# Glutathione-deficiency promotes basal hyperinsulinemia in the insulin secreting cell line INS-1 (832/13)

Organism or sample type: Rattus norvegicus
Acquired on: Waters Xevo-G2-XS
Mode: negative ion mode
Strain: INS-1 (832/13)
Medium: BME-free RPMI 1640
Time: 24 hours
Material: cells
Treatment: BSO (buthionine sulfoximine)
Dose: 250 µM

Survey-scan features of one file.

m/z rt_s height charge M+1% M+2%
721.483 134 5.3e4 - - -
780.555 134 4.4e4 1 45 -
838.560 134 4.2e4 1 46 -
824.553 134 2.8e4 1 52 -
736.515 134 1.3e4 1 52 -
236.989 134 7.9e3 1 23 -
922.583 134 6.7e3 1 65 -
840.868 134 5.5e3 - - -
695.466 135 2.8e4 1 44 -
858.615 135 1.0e4 1 39 -
752.537 135 2.4e4 - - -
872.620 135 1.5e4 - - -
836.544 135 6.5e3 1 55 -
783.579 135 5.4e3 - - -
725.514 136 4.1e4 - - -
784.585 136 2.5e4 1 40 -
782.566 136 1.5e4 1 43 -
873.607 136 7.2e3 - - -
926.607 136 5.8e3 1 61 -
726.518 136 3.4e4 1 42 -
786.512 136 2.5e4 1 44 -
754.540 136 2.0e4 - - -
812.543 136 2.0e4 1 49 -
798.532 136 1.1e4 - - -
790.828 136 8.6e3 - - -
693.448 136 7.0e3 1 54 -
529.273 136 6.8e3 - - -
445.271 136 6.5e3 - - -
814.559 136 4.0e4 1 38 -
800.548 136 2.5e4 - - -
756.556 136 3.9e4 1 39 -
697.480 136 3.4e4 - - -
766.818 136 2.5e4 - - -
848.545 136 1.1e4 1 52 -
834.528 136 9.1e3 1 49 -
698.488 137 2.6e4 - - -
741.526 137 1.8e4 - - -
799.555 137 7.8e3 - - -
898.581 137 5.4e3 - - -
758.569 137 4.7e4 1 45 -
760.495 137 3.7e4 1 45 -
821.582 137 2.5e4 - - -
801.563 137 1.7e4 - - -
796.565 137 1.5e4 - - -
818.879 137 1.4e4 - - -
755.482 137 1.3e4 - - -
822.574 137 1.2e4 - - -
753.469 137 8.1e3 - - -
699.497 137 7.5e4 - - -
281.247 137 1.7e4 - - -
744.832 137 1.2e4 - - -
732.494 137 1.0e4 1 51 -
419.256 137 9.3e3 1 24 -
669.449 137 9.2e3 1 63 -
900.593 137 8.7e3 1 52 -
886.584 137 5.8e3 1 47 -
804.861 137 5.3e3 - - -
714.507 138 6.0e4 1 41 -
700.500 138 5.8e4 1 33 -
728.525 138 4.4e4 1 36 -
673.480 138 4.2e4 1 32 9
480.308 138 6.9e3 - - -
730.539 138 7.7e4 1 36 -
671.466 138 6.5e4 1 52 -
736.493 138 5.4e4 1 40 -
716.796 138 1.2e4 - - -
858.540 138 5.3e3 1 61 -
790.840 138 1.8e4 - - -
265.049 138 1.4e4 - - -
727.455 138 1.3e4 - - -
773.549 138 1.3e4 - - -
667.432 138 7.4e3 1 42 -
659.463 138 6.3e3 - - -
734.483 138 6.0e3 - - -
645.450 139 3.0e4 1 36 12
341.269 139 1.3e4 1 24 -
704.462 139 8.9e3 1 43 20
713.441 139 8.5e3 - - -
702.507 139 2.2e4 1 36 -
643.433 139 9.3e3 1 57 -
688.492 139 4.5e4 1 36 -
747.515 139 8.5e3 - - -
710.480 140 5.5e3 1 71 -
262.084 140 1.7e4 1 15 -
690.507 140 5.0e4 1 33 8
235.074 140 1.7e4 - - -
256.233 140 1.0e4 - - -
704.520 140 9.7e3 1 39 -
217.004 140 6.7e3 - - -
712.493 141 1.1e4 - - -
248.973 141 1.6e4 - - -
686.480 142 9.1e3 - - -
736.509 142 1.6e4 1 44 -
256.962 142 2.7e4 - - -
662.473 142 9.0e3 - - -
126.001 142 2.6e4 - - -
256.237 143 9.2e3 - - -
305.081 143 6.2e3 1 26 -
141.016 143 1.3e4 - - -
234.923 143 6.7e3 - - -
248.970 143 1.6e4 - - -
178.982 143 1.1e4 - - -
169.990 143 9.0e3 - - -
194.938 143 5.3e3 - - -
251.994 143 5.2e3 - - -
154.946 144 7.8e4 - - -
119.015 144 2.2e4 - - -
217.004 144 7.4e3 - - -
173.957 144 6.8e3 - - -
155.946 144 6.6e3 - - -
278.941 144 5.8e3 - - -
156.944 144 5.2e3 - - -
94.980 144 8.4e4 - - -
221.031 144 7.5e3 - - -
176.980 144 6.3e3 - - -
196.993 144 4.3e4 1 13 -
232.925 145 5.9e4 - - -
234.920 145 6.6e3 - - -
258.918 145 5.4e3 - - -
172.957 145 8.3e4 - - -
228.159 145 9.5e3 1 17 -
174.954 145 5.9e3 - - -
76.969 146 2.8e4 - - -
201.024 146 2.6e4 - - -
314.926 146 8.6e3 - - -
787.596 146 6.0e3 - - -
254.905 146 1.2e4 - - -
217.001 147 8.0e3 - - -
236.989 147 1.3e4 1 27 -
713.560 147 8.4e3 - - -
256.233 147 7.8e3 - - -
747.564 148 1.4e4 - - -
642.486 148 8.2e3 - - -
616.470 149 1.1e4 1 35 -
761.580 149 1.8e4 1 40 -
264.090 149 8.1e3 - - -
760.569 149 8.1e3 - - -
209.045 149 1.6e4 - - -
614.455 150 1.2e4 1 42 -
256.237 150 6.4e3 - - -
107.035 150 2.5e4 1 8 -
156.027 150 6.6e3 - - -
934.582 150 6.2e3 1 70 -
134.314 151 2.3e4 - - -
276.065 151 6.5e3 1 20 -
912.592 151 5.7e3 1 48 -
187.008 152 5.8e3 - - -
936.596 152 5.8e3 1 46 -
111.018 152 5.5e3 - - -
252.091 152 3.6e4 - - -
492.343 152 2.6e4 1 27 8
251.088 152 1.6e4 - - -
243.061 152 1.5e4 1 14 -
256.233 152 6.2e3 - - -
221.031 153 5.6e3 - - -
232.925 154 4.7e4 - - -
580.361 154 6.2e3 - - -
950.578 154 1.3e4 1 57 -
231.979 154 5.9e3 - - -
538.350 154 6.5e3 1 30 -
265.146 154 5.4e3 - - -
139.063 154 1.8e4 - - -
952.592 154 1.4e4 1 51 -
478.328 154 5.5e3 - - -
288.070 155 1.5e4 - - -
927.581 155 9.3e3 - - -
112.050 155 7.2e3 - - -
287.063 155 6.7e3 - - -
582.374 155 6.1e3 1 31 -
509.287 155 8.7e3 1 27 -
279.036 155 6.9e3 - - -
687.543 156 4.2e4 1 34 9
685.527 156 3.8e4 1 37 -
268.799 156 1.1e4 - - -
270.797 156 6.7e3 - - -
266.802 156 6.4e3 - - -
522.270 156 5.6e3 1 33 -
737.532 156 3.3e4 1 43 32
794.548 156 2.4e4 1 44 35
735.519 156 2.4e4 1 44 -
844.569 156 6.0e3 - - -
928.593 156 1.9e4 - - -
820.561 156 1.0e4 1 47 55
792.539 156 9.7e3 - - -
816.534 156 5.7e3 1 51 -
490.328 156 5.4e3 1 33 -
723.515 156 5.4e3 - - -
464.312 157 5.5e4 1 22 -
227.093 157 9.8e3 - - -
248.079 157 9.6e3 - - -
926.577 157 2.0e4 - - -
92.926 157 1.1e4 - - -
659.513 157 9.9e3 1 38 -
192.065 157 9.4e3 1 16 -
709.506 157 7.4e3 1 44 42
768.525 157 6.3e3 1 37 -
398.103 157 2.6e4 - - -
137.986 157 1.9e4 - - -
924.563 157 1.7e4 1 54 -
514.306 157 1.6e4 1 30 35
929.596 157 9.6e3 1 38 -
767.532 157 8.5e3 - - -
818.540 157 5.5e3 - - -
119.042 158 7.9e3 - - -
140.046 158 1.5e4 - - -
94.924 158 8.9e3 - - -
911.583 158 7.9e3 - - -
139.043 158 6.2e3 - - -
818.547 158 5.6e3 - - -
166.017 158 3.2e4 1 6 5
497.166 158 2.2e4 1 28 14
161.841 158 1.2e4 - - -
159.844 158 1.2e4 - - -
450.297 159 8.6e3 - - -
309.088 159 1.2e4 - - -
900.560 159 1.0e4 1 53 -
313.236 159 1.3e4 1 23 -
178.841 159 7.4e3 - - -
302.066 160 6.1e4 1 12 29
313.093 160 6.0e4 - - -
310.091 160 4.6e4 - - -
134.893 160 9.5e3 - - -
409.306 160 6.2e3 - - -
555.272 160 3.3e4 - - -
509.342 160 2.0e4 1 16 -
416.072 160 1.2e4 - - -
415.069 160 8.9e3 - - -
242.959 160 8.9e3 - - -
206.082 160 6.0e3 - - -
248.970 160 1.5e4 - - -
581.305 160 7.5e3 - - -
498.288 161 4.0e4 1 26 -
181.010 161 6.6e3 - - -
586.351 161 6.1e3 1 45 -
276.065 162 8.2e3 - - -
606.325 163 1.2e4 1 33 -
602.301 163 3.5e4 1 31 -
604.309 163 2.4e4 1 32 -
584.347 163 1.3e4 - - -
383.291 163 7.1e3 - - -
462.297 164 3.5e4 1 22 -
552.308 164 3.3e4 1 28 -
534.353 164 1.1e4 1 36 -
332.058 164 1.4e4 - - -
266.104 164 5.3e3 - - -
582.318 164 1.3e4 1 34 -
235.074 164 8.6e3 - - -
894.560 164 7.5e3 - - -
259.921 164 6.7e3 - - -
311.223 165 6.8e3 - - -
346.069 165 1.9e4 1 18 35
283.263 165 9.1e3 1 19 -
262.088 165 5.4e3 - - -
285.127 165 1.3e4 - - -
896.573 165 6.5e3 - - -
658.418 165 7.4e3 - - -
937.584 165 6.0e3 - - -
483.270 166 3.7e4 1 22 -
893.556 166 1.4e4 - - -
935.567 166 6.7e3 1 62 -
558.567 166 6.4e3 - - -
281.247 166 9.2e3 - - -
242.962 166 8.4e3 - - -
713.561 166 7.4e3 1 41 -
663.567 166 7.2e3 - - -
399.103 166 6.9e3 - - -
763.550 166 5.8e3 - - -
262.084 166 5.4e3 - - -
506.553 166 9.9e3 - - -
898.564 166 5.8e3 1 64 -
556.556 167 1.3e4 - - -
908.541 167 2.2e4 - - -
307.111 167 1.5e4 1 17 -
895.566 167 1.4e4 - - -
311.168 167 1.3e4 - - -
473.146 167 8.5e3 1 27 -
342.077 167 6.6e3 1 33 49
544.315 167 1.5e4 1 30 34
897.563 167 8.9e3 - - -
237.090 167 7.0e3 - - -
431.148 167 6.1e3 - - -
869.552 168 3.9e4 1 46 -
867.541 168 2.4e4 1 48 -
494.325 168 1.4e4 1 31 -
251.078 168 1.4e4 1 18 -
248.973 168 1.1e4 - - -
152.001 168 9.1e3 - - -
907.535 168 4.0e4 - - -
687.543 168 3.1e4 1 36 -
737.535 168 2.9e4 1 39 33
685.528 168 1.8e4 1 41 -
735.522 168 1.5e4 1 43 -
884.077 168 9.5e3 - - -
911.565 168 4.5e4 1 41 20
723.502 168 5.8e3 1 38 -
736.520 168 5.6e3 - - -
334.055 168 5.5e3 - - -
883.838 169 4.9e4 1 5 -
885.852 169 5.0e4 1 5 -
843.539 169 1.5e4 1 62 33
747.500 169 8.7e3 1 57 -
492.310 169 8.3e3 - - -
378.077 169 6.0e3 - - -
749.512 169 5.4e3 - - -
871.546 169 2.3e4 1 46 25
886.098 169 1.0e4 - - -
542.301 169 8.2e3 1 32 -
810.529 170 3.1e4 1 44 -
376.079 170 1.8e4 - - -
832.513 170 1.5e4 - - -
480.708 170 6.7e3 - - -
836.545 170 7.8e4 1 35 -
480.532 170 2.7e4 - - -
530.536 170 2.2e4 - - -
255.232 170 1.0e4 1 20 -
806.497 170 8.7e3 - - -
582.235 171 8.4e3 - - -
786.528 171 5.5e3 - - -
526.290 171 4.3e4 1 24 -
855.506 171 3.2e4 1 49 -
242.962 171 1.2e4 - - -
857.815 171 2.1e4 - - -
808.513 171 1.4e4 1 45 -
584.242 171 5.4e3 1 36 -
839.562 171 5.3e3 - - -
782.498 172 7.1e3 - - -
119.035 172 6.3e4 1 5 -
162.271 172 2.0e4 - - -
252.940 172 9.7e3 - - -
157.035 172 7.4e3 - - -
699.497 172 6.4e3 1 47 -
659.465 172 5.6e3 - - -
466.294 173 9.4e3 1 28 -
516.287 173 8.9e3 1 31 36
540.176 173 6.1e3 - - -
538.264 173 1.7e4 1 27 -
329.189 173 8.9e3 - - -
248.973 174 1.0e4 - - -
536.249 174 9.5e3 1 26 -
498.259 174 5.8e3 1 30 -
224.948 174 5.3e3 - - -
861.548 174 3.5e4 1 60 -
829.489 174 5.5e3 - - -
502.274 175 3.4e4 1 22 -
831.503 175 1.5e4 - - -
255.212 175 7.2e3 - - -
332.915 175 6.6e3 - - -
234.929 175 6.4e3 - - -
248.970 175 9.3e3 - - -
266.996 175 8.3e3 - - -
241.964 175 7.8e3 - - -
278.934 175 6.3e3 - - -
242.962 175 1.5e4 - - -
504.269 176 9.9e3 - - -
833.519 176 6.4e4 - - -
476.277 176 2.2e4 1 25 -
464.311 176 1.2e4 - - -
398.266 176 8.1e3 1 31 -
300.067 176 7.3e3 - - -
276.930 176 2.0e4 - - -
199.953 176 1.5e4 - - -
330.918 176 1.4e4 - - -
602.300 176 9.8e3 1 30 -
552.309 176 8.9e3 1 30 53
314.905 176 8.5e3 - - -
356.915 176 7.7e3 - - -
224.951 176 5.6e3 - - -
302.928 177 3.2e4 - - -
604.309 177 6.4e3 1 38 -
405.904 177 5.7e3 - - -
380.905 177 2.1e4 - - -
298.070 177 8.4e3 - - -
406.901 177 8.2e3 - - -
528.307 177 4.8e4 1 25 -
578.303 177 4.4e4 1 27 41
301.931 177 1.5e4 - - -
462.297 177 8.7e3 1 28 -
346.935 177 7.1e3 - - -
282.956 177 6.8e3 - - -
303.928 177 6.3e3 - - -
362.894 177 5.6e3 - - -
510.233 177 5.6e3 1 30 42
197.956 178 3.0e4 - - -
805.488 178 7.4e3 - - -
508.339 178 7.1e4 1 23 4
307.111 178 1.8e4 1 17 -
558.328 178 8.4e4 1 23 26
807.504 179 1.6e4 - - -
450.262 179 1.3e4 1 22 -
910.573 179 9.5e3 - - -
436.281 179 1.7e4 1 24 13
908.562 179 5.6e3 - - -
200.951 180 9.5e3 - - -
381.905 180 5.6e3 - - -
306.097 180 8.6e3 - - -
554.301 181 3.0e4 1 28 -
504.308 181 2.6e4 1 27 -
952.592 181 7.6e3 1 56 -
950.575 181 5.5e3 1 57 -
928.592 181 1.2e4 1 50 20
